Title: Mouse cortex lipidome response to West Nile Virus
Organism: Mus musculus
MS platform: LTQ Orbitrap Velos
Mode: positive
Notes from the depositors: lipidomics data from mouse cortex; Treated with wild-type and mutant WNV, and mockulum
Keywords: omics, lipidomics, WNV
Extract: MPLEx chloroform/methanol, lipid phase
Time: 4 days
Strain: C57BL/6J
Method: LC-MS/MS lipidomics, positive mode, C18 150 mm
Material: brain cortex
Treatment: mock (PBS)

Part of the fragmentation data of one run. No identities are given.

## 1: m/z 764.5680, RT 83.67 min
(184.0087, 4) (579.5790, 3) (623.5206, 100) (679.3870, 3) (705.3807, 3) (706.7124, 4)
(746.4512, 7) (747.4984, 7)

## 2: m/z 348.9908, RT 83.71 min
(95.0850, 49) (109.1003, 80) (121.1002, 43) (123.0799, 50) (123.1169, 47) (146.8261, 31)
(184.9853, 89) (198.7680, 38) (260.2010, 32) (288.9823, 100) (304.0473, 38)

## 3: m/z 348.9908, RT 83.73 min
(163.1892, 12) (187.0494, 13) (195.1834, 24) (201.2144, 9) (247.2783, 13) (267.0044, 13)
(288.2375, 14) (289.2139, 10) (290.3447, 21) (291.1353, 10) (303.1114, 10) (305.1399, 15)
(307.2789, 22) (313.3531, 17) (318.2844, 12) (322.3867, 13) (330.3136, 37) (331.2363, 100)

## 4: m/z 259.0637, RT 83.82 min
(125.0080, 23) (149.0216, 13) (156.9501, 40) (164.2054, 11) (183.0085, 10) (185.1058, 22)
(187.1417, 28) (192.9684, 13) (199.2178, 52) (201.1895, 13) (213.1761, 39) (216.1236, 11)
(216.9328, 48) (223.0962, 21) (230.2211, 46) (240.2334, 45) (241.1814, 100) (242.2409, 44)

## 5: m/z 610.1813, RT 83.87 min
(149.0442, 21) (221.0833, 31) (239.0936, 15) (266.9976, 5) (281.0499, 16) (283.2620, 14)
(285.0083, 38) (299.0606, 19) (344.9749, 5) (355.0683, 100) (400.9827, 10) (415.0360, 10)
(418.9953, 6)

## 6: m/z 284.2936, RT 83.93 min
(157.1642, 3) (158.1477, 3) (170.1646, 4) (177.0935, 5) (178.1407, 5) (183.2262, 4)
(185.2278, 5) (213.2691, 7) (224.0893, 4) (241.1808, 7) (242.2770, 10) (247.3058, 4)
(248.2104, 44) (249.2816, 27) (256.2524, 3) (266.2717, 100) (267.2704, 46)

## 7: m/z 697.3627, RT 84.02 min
(305.1270, 5) (311.2076, 32) (312.1916, 9) (323.2617, 25) (340.0175, 12) (533.3463, 5)
(573.7397, 4) (577.5901, 20) (599.5551, 100) (600.2546, 4) (609.4088, 7) (612.0732, 9)
(615.1636, 8) (637.0981, 14) (638.2794, 5) (678.2575, 8) (679.4054, 27) (680.4308, 38)

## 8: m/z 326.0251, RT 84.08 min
(233.1557, 4) (238.2683, 4) (243.8806, 4) (251.1895, 5) (263.0208, 3) (265.8824, 100)
(267.0496, 44) (307.2825, 12) (308.2354, 13) (309.1780, 15)

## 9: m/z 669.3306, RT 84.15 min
(283.3167, 62) (293.1799, 16) (311.3414, 100) (312.3277, 20) (339.9966, 16) (355.2321, 17)
(468.2976, 16) (523.4518, 22) (571.4667, 20) (579.5603, 16) (584.3575, 17) (587.3226, 24)
(608.8855, 15) (609.6251, 27) (611.0804, 26) (650.6580, 39) (651.6588, 57) (652.4196, 83)

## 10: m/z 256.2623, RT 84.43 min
(111.0192, 8) (144.1466, 7) (169.1741, 9) (178.0776, 8) (180.0873, 8) (182.0876, 9)
(185.0894, 6) (194.1351, 5) (195.0602, 10) (196.1993, 40) (198.1122, 6) (200.0780, 7)
(210.0184, 25) (214.1336, 20) (220.2809, 15) (238.1442, 94) (239.1199, 73) (256.2652, 100)

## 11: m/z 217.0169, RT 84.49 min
(109.0901, 10) (121.0096, 8) (127.0961, 10) (129.0705, 10) (155.0833, 62) (156.0414, 7)
(157.0412, 100) (158.0250, 7) (159.1722, 7) (161.0356, 4) (171.0074, 9) (172.0228, 4)
(173.1406, 24) (176.1369, 26) (183.1848, 9) (198.1769, 5) (199.1562, 77) (200.0911, 23)

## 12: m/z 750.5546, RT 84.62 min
(361.3696, 25) (365.1831, 34) (366.1560, 27) (390.2599, 44) (609.6312, 58) (652.6600, 20)
(663.5122, 20) (665.1736, 45) (676.3599, 21) (689.7056, 23) (690.4688, 38) (692.4036, 35)
(705.5791, 27) (706.7404, 18) (707.5741, 22) (731.7322, 32) (732.6604, 100) (733.5819, 24)

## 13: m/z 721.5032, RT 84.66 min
(493.1568, 30) (580.2609, 42) (591.4904, 30) (617.1167, 34) (623.5900, 66) (635.5249, 28)
(636.2852, 33) (639.2874, 26) (647.6158, 29) (660.8799, 38) (661.5328, 86) (675.2617, 26)
(685.6401, 26) (688.8020, 29) (702.7695, 27) (703.7803, 100) (704.7396, 57) (712.2256, 36)

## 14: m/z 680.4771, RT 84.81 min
(461.4368, 6) (479.0027, 7) (534.2684, 6) (564.3628, 6) (568.3073, 12) (591.3229, 7)
(594.9998, 21) (598.3290, 27) (606.3992, 9) (608.5524, 7) (620.2687, 24) (621.0156, 7)
(623.3844, 14) (624.4831, 41) (662.4652, 93) (663.4135, 51) (664.0195, 6) (680.4869, 100)

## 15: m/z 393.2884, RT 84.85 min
(141.0490, 11) (149.0609, 10) (151.1287, 11) (201.2494, 11) (211.1117, 9) (223.1498, 12)
(286.9559, 19) (293.2833, 16) (308.0985, 19) (311.2270, 25) (333.1311, 66) (335.1886, 27)
(347.2718, 11) (351.0386, 16) (357.2567, 19) (360.2415, 11) (375.2590, 100) (376.2008, 20)

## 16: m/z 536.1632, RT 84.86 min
(149.0442, 55) (167.0547, 10) (221.0833, 12) (223.0627, 12) (239.0932, 4) (281.0500, 88)
(297.0823, 3) (299.0605, 100) (326.9648, 4) (341.0164, 12) (344.9748, 12) (359.0273, 13)
(415.0343, 52) (476.8682, 6) (503.1057, 8)

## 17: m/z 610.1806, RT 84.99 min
(149.0443, 18) (167.0550, 4) (221.0837, 32) (225.0426, 3) (239.0936, 14) (255.2293, 3)
(281.0500, 16) (283.2627, 13) (285.0086, 32) (299.0607, 21) (344.9764, 7) (355.0687, 100)
(400.9838, 10) (415.0350, 10) (418.9945, 6)

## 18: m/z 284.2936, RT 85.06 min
(95.0904, 4) (114.1090, 4) (128.0279, 4) (171.2097, 7) (177.1952, 5) (185.1724, 5)
(199.0230, 11) (205.1776, 4) (212.1539, 5) (214.0384, 6) (227.1986, 5) (228.2898, 9)
(247.2779, 7) (248.3114, 60) (252.1319, 4) (265.2307, 4) (266.2330, 100) (267.3152, 49)

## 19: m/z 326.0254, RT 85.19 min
(223.9773, 5) (224.9780, 38) (266.0046, 41) (266.9886, 100)

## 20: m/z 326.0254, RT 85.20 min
(138.0658, 4) (197.1579, 4) (226.2039, 3) (238.0844, 7) (241.0687, 5) (244.0144, 4)
(265.9499, 100) (267.1581, 62) (268.1186, 6) (281.3000, 6) (298.1821, 4) (307.3337, 13)
(308.2484, 24) (309.3349, 4)

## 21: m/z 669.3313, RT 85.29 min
(277.2788, 18) (283.2941, 31) (295.1794, 59) (311.2645, 100) (312.2898, 39) (481.3782, 23)
(537.1968, 24) (563.1892, 17) (570.6161, 18) (584.3167, 27) (595.4199, 24) (608.7430, 17)
(609.5307, 29) (611.0788, 48) (612.3884, 16) (650.6776, 58) (651.4610, 46) (652.3477, 47)

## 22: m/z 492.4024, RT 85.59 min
(270.3018, 11) (404.3211, 4) (405.2061, 4) (407.1330, 9) (410.4646, 4) (418.2522, 3)
(432.0868, 7) (433.0571, 4) (434.2034, 8) (445.3616, 4) (446.4761, 5) (447.3172, 100)
(450.3231, 4) (456.4011, 5) (474.4639, 27) (475.3507, 8)

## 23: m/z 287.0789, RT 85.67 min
(104.9900, 7) (177.0435, 100) (213.1658, 6) (223.0392, 4) (225.0518, 7) (226.9907, 8)
(228.9711, 4) (241.2274, 7) (269.1431, 30)

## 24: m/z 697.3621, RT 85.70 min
(305.3435, 8) (311.3007, 25) (312.3851, 4) (323.2863, 28) (469.3978, 5) (577.5592, 16)
(597.6128, 4) (599.4877, 100) (600.1254, 4) (609.2492, 4) (611.8806, 6) (615.1848, 6)
(637.3853, 13) (638.2969, 4) (639.4493, 6) (678.8253, 9) (679.5333, 23) (680.3503, 39)

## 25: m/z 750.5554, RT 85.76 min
(361.0685, 20) (364.2867, 42) (365.2650, 41) (366.3159, 17) (386.2846, 17) (390.3239, 66)
(609.5805, 66) (652.8063, 28) (663.4672, 19) (690.1611, 63) (690.8601, 44) (691.7355, 20)
(705.7987, 28) (707.5530, 37) (715.5367, 26) (731.9587, 45) (732.7181, 100) (733.6288, 23)

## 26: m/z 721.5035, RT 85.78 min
(397.3764, 18) (463.3026, 25) (465.4822, 20) (575.2572, 19) (580.5174, 26) (589.5099, 22)
(606.6867, 33) (623.5816, 72) (639.1650, 22) (647.4780, 28) (653.1230, 22) (661.1882, 88)
(662.3097, 28) (663.1903, 45) (689.3669, 21) (702.8127, 54) (703.5897, 100) (704.4548, 31)

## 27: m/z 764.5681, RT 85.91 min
(183.9850, 4) (623.4954, 100) (624.1722, 3) (679.3726, 3) (706.2598, 4) (729.5439, 3)
(746.8160, 8) (747.6649, 5)

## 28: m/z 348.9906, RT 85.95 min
(95.0850, 46) (107.1097, 39) (109.1009, 88) (112.0750, 100) (123.0793, 56) (123.1159, 69)
(142.9371, 37) (149.0223, 53) (179.1474, 33) (179.1527, 32) (184.9839, 77) (188.1873, 37)
(287.1076, 43) (288.9828, 93) (330.2769, 39)

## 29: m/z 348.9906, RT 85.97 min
(86.0750, 16) (167.0212, 17) (195.2058, 25) (207.0266, 16) (222.9464, 15) (249.0223, 16)
(251.1877, 15) (257.1277, 18) (260.9950, 30) (266.9279, 56) (273.0097, 22) (289.0489, 100)
(291.1164, 63) (307.0999, 16) (330.2132, 38) (331.1807, 84) (332.1330, 30) (340.7693, 19)

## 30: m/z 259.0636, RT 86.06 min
(147.1103, 23) (156.9399, 24) (171.1485, 31) (175.0943, 21) (177.1495, 17) (185.0302, 41)
(198.2049, 17) (199.1123, 14) (201.0842, 20) (203.1398, 15) (213.1133, 99) (215.9892, 14)
(217.0724, 70) (227.1495, 33) (231.2058, 43) (240.1527, 32) (241.0882, 100) (242.2531, 22)
